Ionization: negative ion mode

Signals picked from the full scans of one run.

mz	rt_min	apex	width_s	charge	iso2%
152.899	4.55	3.2e1	4	-	-
491.171	4.55	2.0e1	3	-	-
916.176	4.56	7.3e1	3	-	-
709.268	4.56	2.9e1	4	-	-
115.925	4.56	1.6e1	5	-	-
571.225	4.56	9.5e0	3	-	-
824.295	4.57	5.7e1	2	1	-
501.157	4.58	4.1e1	3	-	-
103.920	4.58	1.5e1	4	-	-
723.216	4.60	3.2e1	3	-	-
729.040	4.60	2.9e1	4	-	-
116.932	4.61	7.0e1	13	-	-
665.141	4.61	6.0e1	3	-	-
674.095	4.61	4.3e1	3	-	-
641.151	4.61	4.0e1	3	-	-
681.085	4.61	3.3e1	4	-	-
183.018	4.61	1.8e1	7	-	-
823.036	4.61	1.8e1	3	-	-
117.933	4.61	1.3e1	7	-	-
603.606	4.62	7.1e1	3	-	-
693.132	4.62	5.0e1	3	-	-
1209.261	4.62	4.7e1	3	-	-
661.122	4.62	1.7e1	5	-	-
730.024	4.62	1.7e1	4	-	-
798.279	4.62	1.3e1	3	-	-
645.148	4.63	6.5e1	6	-	-
672.076	4.63	3.0e1	4	-	-
593.169	4.63	2.6e1	4	-	-
646.142	4.63	2.6e1	3	-	-
666.040	4.63	2.0e1	4	-	-
963.344	4.63	7.1e0	4	-	-
781.299	4.63	5.7e1	3	-	-
907.329	4.63	4.4e1	4	-	-
699.078	4.63	1.2e1	6	-	-
162.982	4.64	1.5e1	5	-	-
633.269	4.65	3.7e1	5	-	-
667.252	4.65	2.7e1	4	-	-
593.153	4.65	1.6e1	3	-	-
691.251	4.66	1.1e1	4	-	-
118.991	4.66	1.0e1	3	-	-
